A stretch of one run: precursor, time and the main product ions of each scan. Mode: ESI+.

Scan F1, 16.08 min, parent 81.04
54.0342; 999 / 53.9976; 112 / 51.0694; 52

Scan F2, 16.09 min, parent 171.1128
171.1131; 786 / 154.0866; 36 / 153.8981; 24 / 125.1074; 999 / 113.1068; 30 / 111.0917; 473 / 108.0804; 122 / 89.0706; 105 / 84.0809; 57 / 72.0810; 37
72.0443; 301 / 70.0654; 55 / 59.0670; 20 / 57.0577; 105 / 55.0546; 112

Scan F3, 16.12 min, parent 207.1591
151.0976; 115 / 140.8259; 51 / 133.0858; 199 / 124.0867; 58 / 121.9539; 49 / 120.0141; 52 / 107.0709; 47 / 101.0964; 115 / 89.0595; 999 / 57.0700; 276
55.0546; 128

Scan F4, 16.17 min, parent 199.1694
181.0710; 23 / 111.1165; 696 / 83.0851; 30 / 74.0964; 27 / 69.0700; 999 / 56.9651; 26 / 55.0547; 162 / 53.0026; 105

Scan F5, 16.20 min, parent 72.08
72.0810; 999 / 59.9583; 7 / 57.0578; 165 / 56.0497; 16 / 55.0547; 346

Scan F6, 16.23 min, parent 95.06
95.0608; 755 / 68.0496; 125 / 54.0342; 357 / 53.9977; 999

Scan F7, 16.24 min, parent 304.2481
199.1682; 133 / 111.1163; 999 / 71.0491; 22 / 69.0700; 772 / 55.0546; 107 / 53.0028; 70

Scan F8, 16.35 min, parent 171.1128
171.1134; 895 / 125.1076; 999 / 114.8659; 22 / 111.0919; 520 / 108.0804; 102 / 101.0327; 22 / 89.0706; 132 / 84.0809; 115 / 83.0857; 45 / 72.0444; 241
70.0649; 97 / 66.9513; 20 / 58.0654; 30 / 57.0577; 61 / 55.0542; 108

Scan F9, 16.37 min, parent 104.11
104.1074; 999 / 86.0967; 45 / 78.0370; 40 / 60.0810; 305 / 58.0656; 317

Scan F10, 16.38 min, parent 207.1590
207.1592; 46 / 194.9473; 49 / 165.1129; 73 / 151.0975; 194 / 133.0857; 112 / 124.0879; 59 / 101.0963; 101 / 96.0996; 39 / 94.1012; 47 / 89.0595; 999
83.0857; 93 / 57.0700; 280 / 55.0546; 198

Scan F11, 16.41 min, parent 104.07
62.9818; 96 / 62.0786; 57 / 60.0810; 999 / 58.0656; 571

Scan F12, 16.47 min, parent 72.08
72.0809; 999 / 69.9049; 8 / 57.0578; 175 / 56.0497; 15 / 55.0547; 311

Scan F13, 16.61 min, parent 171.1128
171.1131; 999 / 125.1076; 987 / 113.1080; 36 / 111.0918; 610 / 108.0804; 147 / 100.1125; 26 / 89.0707; 156 / 84.0809; 104 / 83.0851; 30 / 72.0810; 31
72.0444; 253 / 70.0649; 89 / 57.0577; 113 / 57.0083; 24 / 55.0546; 106

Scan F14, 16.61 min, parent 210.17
193.1452; 79 / 128.9543; 166 / 117.0906; 282 / 59.0494; 999 / 57.0340; 38 / 52.9160; 29

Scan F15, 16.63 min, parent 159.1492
159.1499; 314 / 100.0755; 750 / 83.0492; 999 / 72.0810; 47 / 72.0447; 97 / 60.0810; 176 / 55.0548; 257

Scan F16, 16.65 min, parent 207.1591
151.0959; 85 / 143.0310; 61 / 133.0858; 87 / 101.0964; 110 / 89.0595; 999 / 86.8979; 66 / 83.0851; 69 / 58.0370; 44 / 57.0701; 434 / 55.0546; 145

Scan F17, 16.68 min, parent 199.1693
111.1164; 679 / 83.0858; 31 / 71.0492; 20 / 69.0700; 999 / 56.9651; 21 / 55.0544; 139 / 53.0024; 95

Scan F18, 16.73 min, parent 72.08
72.0810; 999 / 57.0577; 140 / 56.0497; 13 / 55.0547; 322

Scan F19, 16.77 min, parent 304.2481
199.1683; 122 / 111.1163; 999 / 83.0850; 23 / 69.0700; 725 / 55.0547; 105 / 53.0028; 49

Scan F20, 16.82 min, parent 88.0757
88.0753; 999 / 71.0685; 25 / 71.0491; 34 / 70.0649; 664 / 58.0655; 14 / 53.0389; 22

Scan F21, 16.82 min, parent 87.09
87.0919; 114 / 70.0650; 999 / 58.0655; 47 / 53.0389; 135

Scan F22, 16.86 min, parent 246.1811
246.1817; 999 / 229.1531; 16 / 208.0302; 13 / 202.1257; 14 / 118.0859; 57 / 117.1027; 492 / 100.0755; 570 / 98.0960; 13 / 85.0523; 26 / 84.0804; 107
82.0652; 23 / 72.0444; 16 / 60.0809; 67 / 59.0730; 75 / 58.0652; 366 / 56.0497; 19 / 55.0542; 15

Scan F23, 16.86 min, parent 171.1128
171.1132; 892 / 154.1338; 33 / 125.1076; 999 / 113.1068; 34 / 111.0919; 501 / 108.0804; 139 / 100.1115; 35 / 99.9132; 24 / 89.0707; 139 / 84.0809; 50
72.0810; 35 / 72.0445; 245 / 70.0654; 93 / 57.0577; 48 / 55.0546; 54

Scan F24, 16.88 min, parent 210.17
193.1451; 100 / 128.9542; 266 / 117.0906; 192 / 59.0494; 999

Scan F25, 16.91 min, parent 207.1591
151.0959; 75 / 133.0858; 138 / 101.0964; 266 / 89.0595; 999 / 79.0078; 53 / 59.0037; 48 / 57.0700; 303 / 55.0546; 99

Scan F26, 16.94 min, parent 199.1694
111.1164; 675 / 71.0492; 23 / 69.0700; 999 / 56.9651; 30 / 55.0547; 127 / 53.0027; 101

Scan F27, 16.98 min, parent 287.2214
234.7685; 32 / 146.0435; 37 / 111.1163; 969 / 71.0730; 29 / 69.0699; 999 / 55.0546; 155 / 53.0026; 47

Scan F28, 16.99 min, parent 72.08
72.0810; 999 / 57.0578; 181 / 56.0497; 19 / 55.0547; 309 / 53.0389; 10

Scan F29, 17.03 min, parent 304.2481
199.1689; 117 / 111.1164; 999 / 83.0850; 24 / 71.0491; 21 / 69.0699; 817 / 55.0546; 124 / 53.0027; 60

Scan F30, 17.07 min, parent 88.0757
88.0760; 999 / 71.0684; 36 / 71.0491; 76 / 70.0654; 677 / 67.9076; 17 / 60.0813; 20 / 58.0650; 14 / 53.0388; 20 / 53.0026; 21

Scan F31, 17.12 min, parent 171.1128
171.1131; 822 / 154.0866; 43 / 145.1504; 23 / 132.0219; 24 / 125.1075; 999 / 111.0919; 534 / 108.0804; 99 / 96.0505; 21 / 89.0707; 130 / 84.0809; 35
83.0851; 38 / 82.0652; 23 / 72.0444; 193 / 70.0649; 103 / 57.0577; 53 / 55.0546; 126

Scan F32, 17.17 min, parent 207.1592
165.1151; 55 / 151.0977; 105 / 143.0310; 63 / 133.0858; 120 / 124.0880; 114 / 107.0709; 68 / 101.0964; 128 / 89.0597; 999 / 59.9574; 46 / 57.0700; 291
55.0547; 86 / 54.9344; 41

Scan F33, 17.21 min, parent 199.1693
135.0067; 21 / 111.1173; 682 / 83.0857; 22 / 69.0699; 999 / 55.0547; 139 / 53.0027; 107

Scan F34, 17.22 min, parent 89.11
72.0805; 999 / 72.0445; 189 / 57.0573; 22 / 55.0544; 157

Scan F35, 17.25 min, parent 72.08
72.0810; 999 / 57.0574; 155 / 56.0497; 14 / 55.0547; 306

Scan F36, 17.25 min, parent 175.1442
175.1451; 386 / 158.1172; 136 / 153.8764; 54 / 143.8473; 55 / 140.1074; 106 / 130.1233; 73 / 130.0871; 404 / 116.0710; 212 / 109.9557; 53 / 87.0441; 54
84.0809; 999 / 72.0806; 818 / 70.0650; 814 / 60.0809; 96 / 59.0493; 52

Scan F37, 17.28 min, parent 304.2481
199.1683; 129 / 111.1164; 999 / 83.0852; 30 / 69.0700; 728 / 55.0544; 115 / 53.0025; 47

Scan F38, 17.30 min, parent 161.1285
161.1293; 45 / 144.1025; 181 / 130.0864; 39 / 84.0809; 520 / 72.0810; 999

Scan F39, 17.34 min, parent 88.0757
88.0753; 999 / 71.0685; 14 / 71.0492; 67 / 70.0650; 608 / 60.0809; 14 / 53.0389; 25 / 53.0023; 16

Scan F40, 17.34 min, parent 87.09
87.0918; 159 / 70.0649; 999 / 58.0655; 53 / 53.0389; 158

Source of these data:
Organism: Homo sapiens
Mass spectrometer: Q Exactive
Material: urine
Method: pHILIC, Q Exactive, positive mode MS/MS
Clinical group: resistant hypertension patients
Smoking: ExSmoker
Extract: chloroform/methanol/water (1:3:1)
Study: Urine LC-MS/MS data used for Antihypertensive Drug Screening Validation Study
